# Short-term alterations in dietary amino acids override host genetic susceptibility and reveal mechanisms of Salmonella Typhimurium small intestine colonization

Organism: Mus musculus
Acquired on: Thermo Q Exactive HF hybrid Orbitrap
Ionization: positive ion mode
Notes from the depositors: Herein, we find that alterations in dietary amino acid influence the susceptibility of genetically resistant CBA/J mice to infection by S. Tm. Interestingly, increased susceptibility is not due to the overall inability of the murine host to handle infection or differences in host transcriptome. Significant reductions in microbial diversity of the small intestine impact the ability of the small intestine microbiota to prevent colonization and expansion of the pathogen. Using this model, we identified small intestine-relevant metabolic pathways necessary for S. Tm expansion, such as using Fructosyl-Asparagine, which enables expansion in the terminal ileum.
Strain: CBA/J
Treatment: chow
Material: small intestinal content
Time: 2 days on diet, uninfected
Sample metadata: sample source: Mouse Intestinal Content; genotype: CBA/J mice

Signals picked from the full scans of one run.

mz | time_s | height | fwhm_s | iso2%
243.6555 | 677 | 1.1e6 | 3 | -
486.3036 | 677 | 7.4e5 | 8 | -
243.6555 | 677 | 1.3e6 | 4 | -
129.9813 | 677 | 5.1e5 | 7 | -
214.9176 | 678 | 1.1e6 | 3 | -
255.9441 | 678 | 9.9e5 | 4 | -
74.0965 | 681 | 2.5e6 | 2 | -
195.6212 | 681 | 5.0e5 | 6 | -
390.2348 | 681 | 1.0e6 | 7 | 2
74.0964 | 682 | 2.4e6 | 3 | -
918.9585 | 682 | 6.4e5 | 9 | -
84.9602 | 682 | 2.3e6 | 3 | -
74.0964 | 683 | 2.3e6 | 1 | -
74.0964 | 684 | 2.5e6 | 10 | -
84.9602 | 684 | 1.8e6 | 2 | -
846.3087 | 689 | 1.0e6 | 8 | -
125.9863 | 690 | 2.2e6 | 1 | -
447.2565 | 691 | 1.0e6 | 8 | -
125.9864 | 691 | 2.1e6 | 2 | -
804.0721 | 691 | 4.6e5 | 8 | -
167.0130 | 693 | 8.3e5 | 12 | -
125.9864 | 693 | 1.9e6 | 2 | -
804.4063 | 694 | 5.8e5 | 8 | -
74.0965 | 694 | 2.4e6 | 5 | -
125.9864 | 694 | 1.7e6 | 2 | -
118.0863 | 694 | 7.4e5 | 12 | -
865.9217 | 695 | 5.6e5 | 7 | -
443.7285 | 695 | 3.4e6 | 5 | -
577.6172 | 695 | 1.6e6 | 7 | -
426.2034 | 698 | 5.2e5 | 5 | -
162.0762 | 700 | 4.6e5 | 26 | -
125.9863 | 702 | 1.1e6 | 8 | -
146.1653 | 703 | 6.6e5 | 14 | -
74.0964 | 704 | 2.4e6 | 9 | -
643.2670 | 704 | 5.6e5 | 6 | -
446.2247 | 705 | 6.4e5 | 8 | -
851.2639 | 705 | 1.0e6 | 9 | -
118.0862 | 705 | 7.7e5 | 12 | -
308.2181 | 706 | 1.9e6 | 13 | -
605.3332 | 708 | 4.8e5 | 7 | -
74.0965 | 710 | 2.2e6 | 2 | -
515.7553 | 711 | 3.1e6 | 5 | -
125.9863 | 712 | 7.7e5 | 2 | -
74.0964 | 714 | 2.2e6 | 3 | -
74.0964 | 715 | 2.0e6 | 2 | -
74.0965 | 717 | 2.1e6 | 2 | -
74.0964 | 717 | 2.1e6 | 6 | -
125.9863 | 717 | 6.6e5 | 2 | -
118.0862 | 718 | 7.3e5 | 11 | -
74.0965 | 722 | 2.0e6 | 1 | -
125.9864 | 722 | 5.9e5 | 2 | -
74.0964 | 725 | 2.0e6 | 2 | -
118.0863 | 725 | 6.8e5 | 2 | -
74.0965 | 726 | 2.0e6 | 2 | -
118.0862 | 727 | 7.2e5 | 3 | -
125.9863 | 727 | 5.7e5 | 2 | -
125.9863 | 728 | 5.3e5 | 2 | -
74.0964 | 729 | 2.1e6 | 7 | -
633.2715 | 730 | 2.2e6 | 7 | 6
522.2787 | 730 | 8.1e5 | 11 | -
125.9863 | 730 | 5.5e5 | 2 | -
118.0862 | 731 | 7.3e5 | 3 | -
125.9863 | 732 | 5.3e5 | 3 | -
74.0964 | 733 | 2.0e6 | 1 | -
74.0964 | 734 | 2.0e6 | 1 | -
74.0964 | 737 | 2.2e6 | 3 | -
118.0862 | 738 | 7.4e5 | 3 | -
125.9863 | 739 | 5.2e5 | 1 | -
118.0862 | 740 | 7.3e5 | 4 | -
125.9863 | 740 | 5.0e5 | 3 | -
162.0762 | 741 | 4.5e5 | 16 | -
74.0964 | 742 | 2.1e6 | 1 | -
125.9863 | 744 | 4.7e5 | 5 | -
74.0965 | 744 | 2.2e6 | 1 | -
74.0964 | 745 | 2.2e6 | 2 | -
681.2940 | 745 | 4.6e5 | 5 | -
118.0862 | 745 | 7.7e5 | 4 | -
74.0965 | 749 | 2.1e6 | 2 | -
74.0964 | 750 | 2.1e6 | 3 | -
74.0964 | 754 | 2.1e6 | 3 | -
74.0965 | 756 | 2.0e6 | 1 | -
74.0964 | 757 | 2.1e6 | 3 | -
118.0862 | 757 | 7.3e5 | 5 | -
74.0964 | 758 | 2.1e6 | 4 | -
118.0863 | 761 | 7.1e5 | 2 | -
74.0965 | 761 | 2.0e6 | 1 | -
74.0964 | 762 | 2.1e6 | 1 | -
118.0863 | 763 | 7.2e5 | 1 | -
74.0964 | 764 | 2.0e6 | 2 | -
118.0862 | 764 | 7.4e5 | 2 | -
74.0964 | 766 | 2.2e6 | 2 | -
74.0964 | 767 | 2.1e6 | 2 | -
162.0762 | 768 | 4.6e5 | 3 | -
74.0964 | 768 | 2.2e6 | 1 | -
118.0862 | 768 | 7.5e5 | 3 | -
74.0964 | 769 | 1.9e6 | 1 | -
118.0862 | 769 | 7.0e5 | 2 | -
74.0964 | 770 | 2.0e6 | 1 | -
74.0964 | 773 | 2.2e6 | 1 | -
118.0862 | 774 | 7.8e5 | 3 | -
74.0964 | 774 | 2.1e6 | 1 | -
162.0762 | 775 | 4.7e5 | 7 | -
118.0862 | 776 | 7.8e5 | 2 | -
74.0964 | 777 | 2.1e6 | 7 | -
118.0862 | 777 | 7.6e5 | 1 | -
74.0964 | 779 | 2.0e6 | 2 | -
74.0964 | 780 | 1.9e6 | 1 | -
74.0965 | 780 | 2.1e6 | 2 | -
74.0964 | 782 | 2.1e6 | 3 | -
118.0862 | 782 | 7.8e5 | 3 | -
74.0964 | 782 | 1.9e6 | 1 | -
118.0862 | 783 | 7.7e5 | 2 | -
74.0964 | 784 | 2.1e6 | 1 | -
74.0964 | 785 | 2.1e6 | 3 | -
118.0862 | 785 | 7.9e5 | 3 | -
162.0762 | 785 | 4.8e5 | 7 | -
118.0862 | 786 | 7.9e5 | 2 | -
74.0964 | 787 | 2.0e6 | 1 | -
162.0762 | 787 | 4.8e5 | 1 | -
118.0862 | 788 | 7.7e5 | 1 | -
118.0862 | 789 | 7.7e5 | 1 | -
162.0762 | 789 | 4.7e5 | 1 | -
74.0964 | 790 | 2.0e6 | 2 | -
162.0762 | 790 | 4.9e5 | 3 | -
118.0862 | 791 | 8.1e5 | 2 | -
74.0964 | 791 | 2.1e6 | 6 | -
162.0762 | 792 | 4.8e5 | 1 | -
74.0964 | 792 | 2.0e6 | 1 | -
74.0964 | 793 | 2.0e6 | 1 | -
74.0964 | 793 | 2.0e6 | 1 | -
118.0862 | 794 | 7.9e5 | 1 | -
74.0964 | 795 | 2.2e6 | 2 | -
162.0761 | 795 | 4.9e5 | 3 | -
74.0964 | 797 | 2.1e6 | 1 | -
118.0862 | 797 | 8.2e5 | 8 | -
74.0964 | 797 | 2.1e6 | 1 | -
74.0964 | 799 | 2.2e6 | 2 | -
118.0862 | 799 | 8.4e5 | 5 | -
162.0762 | 799 | 5.2e5 | 5 | -
74.0964 | 800 | 2.1e6 | 2 | -
74.0964 | 802 | 2.1e6 | 4 | -
162.0762 | 802 | 4.7e5 | 1 | -
74.0964 | 806 | 2.1e6 | 2 | -
74.0964 | 807 | 2.1e6 | 1 | -
162.0761 | 807 | 5.1e5 | 4 | -
118.0862 | 808 | 8.5e5 | 3 | -
74.0964 | 809 | 2.2e6 | 3 | -
118.0862 | 810 | 8.1e5 | 2 | -
74.0964 | 810 | 2.1e6 | 2 | -
162.0762 | 810 | 5.1e5 | 3 | -
74.0964 | 811 | 2.2e6 | 1 | -
74.0964 | 811 | 2.2e6 | 1 | -
74.0964 | 812 | 2.2e6 | 2 | -
74.0964 | 816 | 2.1e6 | 4 | -
74.0964 | 817 | 2.2e6 | 1 | -
74.0964 | 818 | 2.1e6 | 2 | -
74.0964 | 818 | 2.1e6 | 1 | -
162.0762 | 818 | 5.2e5 | 9 | -
74.0964 | 819 | 2.1e6 | 1 | -
118.0862 | 820 | 8.8e5 | 6 | -
74.0964 | 821 | 2.1e6 | 2 | -
118.0862 | 821 | 8.6e5 | 1 | -
74.0964 | 822 | 2.2e6 | 1 | -
74.0964 | 823 | 2.1e6 | 1 | -
118.0862 | 823 | 8.6e5 | 1 | -
960.3643 | 824 | 4.9e5 | 5 | -
74.0964 | 825 | 2.2e6 | 3 | -
118.0862 | 825 | 8.9e5 | 2 | -
162.0762 | 825 | 5.3e5 | 4 | -
74.0964 | 826 | 2.2e6 | 1 | -
74.0964 | 827 | 2.2e6 | 1 | -
118.0862 | 827 | 9.0e5 | 3 | -
162.0762 | 827 | 5.6e5 | 4 | -
74.0964 | 827 | 2.1e6 | 1 | -
74.0964 | 828 | 2.2e6 | 1 | -
118.0862 | 829 | 8.5e5 | 1 | -
118.0862 | 830 | 8.8e5 | 2 | -
74.0964 | 831 | 2.2e6 | 2 | -
118.0862 | 831 | 8.3e5 | 2 | -
74.0964 | 831 | 2.1e6 | 1 | -
118.0862 | 833 | 8.6e5 | 2 | -
162.0761 | 833 | 5.1e5 | 2 | -
74.0964 | 833 | 2.2e6 | 3 | -
162.0761 | 835 | 5.4e5 | 3 | -
74.0964 | 835 | 2.2e6 | 3 | -
494.8116 | 836 | 4.7e5 | 1 | -
74.0964 | 837 | 2.2e6 | 1 | -
162.0762 | 837 | 5.3e5 | 4 | -
74.0964 | 838 | 2.3e6 | 3 | -
118.0862 | 840 | 9.5e5 | 3 | -
162.0762 | 840 | 5.5e5 | 1 | -
118.0862 | 841 | 8.9e5 | 1 | -
162.0762 | 841 | 5.5e5 | 2 | -
74.0964 | 842 | 2.3e6 | 4 | -
162.0762 | 843 | 5.6e5 | 1 | -
1012.8800 | 843 | 6.3e5 | 5 | -
74.0964 | 845 | 2.2e6 | 3 | -
118.0862 | 845 | 9.0e5 | 2 | -
74.0964 | 846 | 2.2e6 | 2 | -
118.0862 | 848 | 9.4e5 | 4 | -
